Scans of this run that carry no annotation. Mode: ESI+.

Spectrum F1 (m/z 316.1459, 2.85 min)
```
[316.1469,31]
[314.0987,54]
[305.2389,25]
[305.0924,92]
[249.1111,100]
[234.0921,44]
[233.0777,33]
[207.0089,29]
[170.9999,30]
[167.0691,38]
```

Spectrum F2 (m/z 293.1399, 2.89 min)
```
[293.1432,100]
[280.9844,24]
[271.1251,23]
[269.0973,23]
[257.0789,28]
[249.1112,30]
[216.1204,21]
[206.1299,26]
[157.0847,32]
[127.0753,21]
```

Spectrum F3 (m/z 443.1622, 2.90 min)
```
[443.1665,100]
[441.2467,3]
[400.1279,5]
[388.1773,4]
[382.1187,3]
[374.1122,4]
[326.6837,4]
[308.1632,4]
[277.8866,3]
[253.9125,4]
```

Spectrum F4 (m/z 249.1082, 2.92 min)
```
[236.0627,75]
[228.1598,34]
[169.0564,64]
[160.0152,100]
[117.0903,73]
```

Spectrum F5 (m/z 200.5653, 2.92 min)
```
[197.9964,44]
[165.0001,56]
[97.1003,50]
[95.0891,100]
```

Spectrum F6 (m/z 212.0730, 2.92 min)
```
[196.1235,35]
[196.0821,41]
[195.1189,100]
[188.0182,45]
[183.0120,40]
[148.9747,37]
[128.9938,51]
[110.9733,33]
[95.0849,62]
[95.0515,30]
```

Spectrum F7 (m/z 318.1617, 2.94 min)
```
[318.1631,100]
[316.1547,3]
[315.1596,2]
[283.0855,2]
[279.0989,1]
[273.0617,1]
[219.0841,2]
[216.9900,2]
[181.0475,3]
[113.0265,1]
```

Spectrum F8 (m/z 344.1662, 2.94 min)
```
[344.1682,24]
[326.1551,4]
[315.1627,6]
[255.1400,16]
[254.1763,4]
[254.1372,100]
[193.0608,3]
[181.0496,6]
[114.0551,4]
[95.0825,10]
```

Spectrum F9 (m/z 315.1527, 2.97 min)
```
[313.1807,45]
[295.9146,100]
[293.1457,56]
[275.0800,45]
[249.1519,51]
[240.1157,61]
[232.0862,46]
[196.0859,44]
[134.0856,44]
[133.0847,53]
```

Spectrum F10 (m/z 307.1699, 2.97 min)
```
[305.1495,97]
[291.2003,51]
[288.0446,35]
[239.8760,33]
[214.1035,100]
[177.0061,42]
[172.0091,46]
[166.0874,47]
[124.0797,33]
[105.0301,41]
```

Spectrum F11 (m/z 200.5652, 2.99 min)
```
[196.9808,55]
[195.0132,81]
[188.0201,55]
[184.1373,64]
[182.9909,80]
[158.1150,73]
[146.9996,64]
[140.9583,81]
[118.9996,76]
[95.0828,100]
```

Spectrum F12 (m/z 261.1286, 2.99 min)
```
[261.1288,100]
[252.0549,6]
[236.0797,6]
[233.0627,1]
[213.8140,1]
```

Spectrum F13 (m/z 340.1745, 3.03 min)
```
[340.1768,100]
[330.1864,3]
[329.6877,5]
[315.1046,4]
[248.8567,3]
[241.1113,3]
[197.1154,3]
[133.0831,3]
[111.0414,2]
[89.0589,3]
```

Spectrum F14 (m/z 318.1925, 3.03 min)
```
[299.9044,16]
[299.0910,20]
[298.9432,20]
[294.1350,16]
[272.8925,17]
[261.0861,17]
[249.0876,16]
[177.1077,44]
[170.1141,16]
[89.0605,100]
```

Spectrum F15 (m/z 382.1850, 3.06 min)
```
[382.1860,100]
[379.6757,18]
[375.1959,10]
[372.2053,12]
[331.1702,10]
[312.1062,11]
[309.1091,9]
[296.1521,10]
[252.1236,9]
[144.0620,11]
```

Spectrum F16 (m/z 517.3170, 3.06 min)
```
[517.3156,100]
[507.4969,63]
[385.8164,32]
[353.8271,32]
[334.9196,39]
[308.9014,34]
[284.6888,33]
[222.1059,30]
[147.0639,33]
[103.0737,52]
```

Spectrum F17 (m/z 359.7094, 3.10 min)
```
[337.6659,32]
[337.1680,38]
[315.1491,29]
[312.9142,32]
[233.0684,40]
[210.1167,37]
[207.0509,31]
[199.1823,29]
[133.0842,70]
[89.0604,100]
```

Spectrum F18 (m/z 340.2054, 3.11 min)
```
[321.9482,12]
[320.9592,15]
[302.0242,14]
[266.1673,15]
[224.0995,14]
[177.1098,22]
[151.0307,15]
[133.1593,16]
[133.0859,87]
[89.0587,100]
```

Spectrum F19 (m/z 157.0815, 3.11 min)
```
[157.0830,100]
[134.0435,4]
[133.9766,5]
[123.0817,3]
[116.0272,2]
[102.9709,3]
[95.0811,3]
```

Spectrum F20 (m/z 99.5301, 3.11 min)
```
[99.5313,28]
[97.0297,100]
```

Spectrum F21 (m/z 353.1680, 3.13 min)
```
[353.1654,100]
[351.1646,64]
[338.0897,29]
[313.1629,29]
[311.1576,40]
[308.9158,54]
[265.2108,31]
[229.1045,27]
[174.0506,34]
[121.1003,35]
```

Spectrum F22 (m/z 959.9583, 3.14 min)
```
[956.8100,95]
[913.3325,83]
[761.8295,84]
[688.6176,84]
[639.5006,96]
[496.1906,100]
[493.4417,77]
[355.0994,83]
[292.1001,73]
[205.0464,71]
```

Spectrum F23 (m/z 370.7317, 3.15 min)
```
[362.2238,13]
[283.1776,24]
[265.1647,7]
[199.1288,7]
[177.1094,48]
[166.0907,7]
[144.0755,11]
[133.0854,100]
[102.0686,10]
[89.0590,57]
```

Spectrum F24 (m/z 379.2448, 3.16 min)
```
[373.2149,90]
[359.1745,50]
[283.1750,27]
[254.1400,29]
[221.1387,28]
[218.0988,28]
[177.1121,48]
[166.0882,46]
[133.0837,93]
[89.0592,100]
```

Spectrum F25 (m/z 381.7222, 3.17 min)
```
[362.7174,73]
[310.9869,76]
[254.0726,64]
[218.1108,98]
[210.1104,61]
[191.0589,61]
[177.1110,67]
[161.0664,100]
[157.0826,88]
[89.0563,71]
```

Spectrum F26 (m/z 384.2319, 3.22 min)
```
[371.2290,9]
[284.1727,14]
[283.1737,18]
[254.1326,10]
[243.1505,10]
[221.1352,10]
[177.1097,46]
[133.0863,100]
[131.0757,12]
[89.0586,86]
```

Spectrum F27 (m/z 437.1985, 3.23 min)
```
[415.1957,25]
[414.7037,38]
[414.2011,100]
[403.7036,38]
[342.8276,26]
[265.1361,24]
[251.0790,34]
[196.0959,24]
[188.0828,26]
[133.0848,79]
```

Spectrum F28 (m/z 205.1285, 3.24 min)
```
[205.1294,100]
[196.1383,6]
[185.1048,8]
[184.0912,6]
[178.1222,16]
[173.9599,1]
[162.1077,5]
```

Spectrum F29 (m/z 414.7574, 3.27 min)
```
[283.1759,11]
[265.1646,11]
[221.1358,28]
[199.1253,8]
[188.1069,8]
[177.1109,42]
[166.0895,8]
[144.0767,8]
[133.0845,100]
[89.0597,67]
```

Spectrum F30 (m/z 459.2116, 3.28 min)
```
[437.2127,18]
[436.7123,31]
[436.2134,100]
[426.2229,25]
[425.2137,24]
[392.1896,17]
[298.1266,15]
[233.0676,29]
[207.0532,14]
[133.0886,15]
```

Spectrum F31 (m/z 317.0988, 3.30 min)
```
[310.0938,50]
[300.1493,21]
[299.1287,39]
[298.1288,100]
[276.1251,27]
[254.1379,21]
[253.1399,11]
[212.1029,12]
[200.1271,22]
[187.0587,21]
```

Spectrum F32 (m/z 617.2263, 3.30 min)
```
[615.3278,45]
[614.3082,23]
[447.2435,17]
[415.9181,19]
[405.1266,19]
[320.1107,100]
[310.0941,23]
[277.0939,45]
[276.1170,53]
[87.0466,17]
```

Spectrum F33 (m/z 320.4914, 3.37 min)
```
[303.1143,45]
[295.1088,72]
[284.1405,74]
[277.0976,76]
[251.0797,100]
[229.1216,54]
[207.0516,57]
[189.0452,48]
[177.1163,44]
[133.0842,46]
```

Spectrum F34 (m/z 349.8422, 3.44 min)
```
[349.8451,100]
[277.0959,10]
[262.1151,6]
[251.0792,6]
[240.1111,6]
[233.0677,12]
[196.0842,6]
[189.0403,8]
[174.0704,5]
[89.0593,6]
```

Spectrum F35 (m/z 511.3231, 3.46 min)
```
[507.4951,37]
[505.7984,16]
[505.2904,38]
[503.8171,16]
[502.8260,21]
[498.4912,24]
[210.1155,20]
[177.1116,52]
[133.0846,100]
[89.0581,33]
```

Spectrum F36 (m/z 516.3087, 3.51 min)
```
[444.1994,16]
[243.1521,20]
[239.1487,17]
[221.1383,30]
[177.1333,18]
[177.1056,18]
[134.0848,25]
[133.0856,100]
[131.0763,15]
[89.0580,46]
```

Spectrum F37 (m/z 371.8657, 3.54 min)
```
[369.3066,13]
[331.3922,13]
[283.1761,12]
[282.1690,15]
[239.1530,12]
[196.9477,15]
[179.1342,12]
[177.1092,36]
[133.0847,100]
[89.0592,62]
```

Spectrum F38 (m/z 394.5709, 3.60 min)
```
[301.1312,12]
[283.1777,22]
[239.1478,18]
[221.1392,15]
[178.1152,13]
[177.1105,40]
[166.0870,12]
[133.0846,47]
[124.0801,11]
[89.0600,100]
```

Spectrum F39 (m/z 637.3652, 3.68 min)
```
[637.3596,84]
[635.3949,41]
[634.8513,35]
[569.4550,35]
[439.7268,36]
[407.0544,33]
[276.1461,33]
[133.1070,34]
[133.0849,100]
[89.0601,91]
```

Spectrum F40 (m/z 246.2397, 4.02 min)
```
[246.2430,100]
[228.2278,6]
[218.1310,4]
[180.9993,9]
```

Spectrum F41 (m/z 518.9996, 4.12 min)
```
[516.4908,23]
[507.4926,100]
[498.9867,32]
[498.4988,44]
[466.2429,27]
[321.9209,26]
[233.0711,27]
[191.1292,28]
[177.1159,45]
[133.0859,52]
```

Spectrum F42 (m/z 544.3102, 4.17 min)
```
[544.3091,100]
[541.3033,26]
[531.4162,29]
[387.2057,20]
[336.1427,22]
[321.1355,20]
[293.0518,20]
[207.0583,32]
[109.0640,25]
[103.0755,24]
```

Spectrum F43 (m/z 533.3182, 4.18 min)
```
[521.3475,50]
[511.0975,48]
[308.1556,44]
[277.1001,72]
[251.0802,74]
[239.1446,52]
[177.1067,57]
[151.0901,54]
[133.0878,100]
[103.0752,78]
```

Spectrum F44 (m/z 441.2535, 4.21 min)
```
[441.2549,95]
[383.2051,27]
[340.1950,28]
[334.1281,27]
[208.1284,33]
[168.0701,32]
[158.0911,28]
[133.0850,100]
[117.0895,25]
[107.0667,25]
```

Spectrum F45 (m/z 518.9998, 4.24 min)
```
[516.7773,33]
[510.5218,22]
[507.4938,100]
[498.4838,26]
[451.4856,21]
[221.0642,20]
[177.1083,55]
[133.0838,49]
[102.0658,21]
[89.0573,21]
```

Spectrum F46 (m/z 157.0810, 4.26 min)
```
[157.0804,100]
[140.9718,4]
[138.9849,36]
[115.9653,18]
[102.9662,12]
```

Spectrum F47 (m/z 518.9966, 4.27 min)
```
[509.4044,38]
[507.4981,100]
[503.8397,42]
[501.7938,31]
[498.9888,43]
[498.4901,60]
[489.3207,36]
[460.8185,29]
[301.1798,29]
[172.1045,29]
```

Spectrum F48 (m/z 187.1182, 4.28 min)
```
[187.1194,100]
[170.9646,7]
[163.9637,9]
```

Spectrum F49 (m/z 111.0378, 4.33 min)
```
[108.5364,79]
[99.5287,96]
[96.8057,6]
[91.2479,5]
[90.5572,8]
[90.5266,100]
[88.0212,40]
[87.0041,38]
[81.5205,76]
```

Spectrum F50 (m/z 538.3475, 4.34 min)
```
[536.8029,21]
[536.3099,36]
[265.1627,20]
[177.1140,52]
[147.1012,40]
[146.0918,21]
[133.0876,26]
[124.0788,21]
[117.0901,44]
[103.0760,100]
```

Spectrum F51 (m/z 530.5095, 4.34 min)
```
[519.5034,30]
[507.4958,100]
[498.0906,31]
[492.7567,35]
[463.8212,29]
[441.2699,30]
[427.8280,34]
[420.8173,30]
[149.1076,30]
[133.0843,59]
```

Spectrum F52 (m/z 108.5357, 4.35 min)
```
[98.5135,100]
[98.0141,28]
```

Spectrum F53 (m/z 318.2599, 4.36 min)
```
[318.2625,100]
[316.2339,13]
[308.9089,13]
[276.9384,11]
[269.9286,11]
[257.2249,18]
[256.2213,12]
[223.9305,17]
[196.0027,13]
[134.0776,28]
```

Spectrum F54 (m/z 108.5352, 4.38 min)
```
[100.5378,4]
[99.5305,17]
[98.5134,100]
[90.9484,4]
[90.5288,23]
[87.0060,30]
```

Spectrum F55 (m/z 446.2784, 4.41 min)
```
[421.2340,34]
[283.9973,34]
[240.1201,39]
[161.1170,46]
[159.0652,36]
[147.1024,50]
[133.0831,55]
[117.0941,46]
[103.0740,100]
[87.0442,40]
```

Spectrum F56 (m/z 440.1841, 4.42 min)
```
[440.1835,100]
[431.6846,31]
[431.1802,44]
[367.0176,20]
[349.0031,22]
[251.0051,19]
[214.9847,20]
[205.0002,25]
[189.1610,21]
[177.1102,20]
```

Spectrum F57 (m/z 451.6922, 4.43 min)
```
[449.2719,13]
[441.1886,15]
[440.6909,42]
[440.1899,100]
[431.6844,21]
[431.1794,26]
[232.9962,15]
[178.0992,14]
[177.1091,19]
[133.0864,13]
```

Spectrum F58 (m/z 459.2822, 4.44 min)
```
[233.0828,25]
[191.1255,45]
[188.0868,26]
[177.1125,23]
[161.1136,24]
[147.1009,46]
[133.0856,52]
[127.1385,21]
[124.0792,21]
[103.0739,100]
```

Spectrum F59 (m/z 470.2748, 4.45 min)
```
[470.2727,100]
[262.1325,14]
[251.0745,16]
[239.1477,13]
[155.0761,14]
[147.0988,21]
[134.0897,20]
[133.0847,24]
[103.0742,32]
[87.0421,13]
```

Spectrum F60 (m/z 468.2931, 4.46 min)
```
[463.9048,31]
[307.1533,23]
[296.8351,29]
[236.1190,25]
[177.1398,35]
[173.1186,29]
[147.1035,70]
[133.0848,86]
[117.0878,51]
[103.0732,100]
```

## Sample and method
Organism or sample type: Homo sapiens
MS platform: maXis
Material: facial skin swab
Clinical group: healthy
Extract: ethanol-water 1:1
Method: C18 reverse phase, ESI positive, maXis
Study: Shiseido skin samples
Tags: skin, beauty products
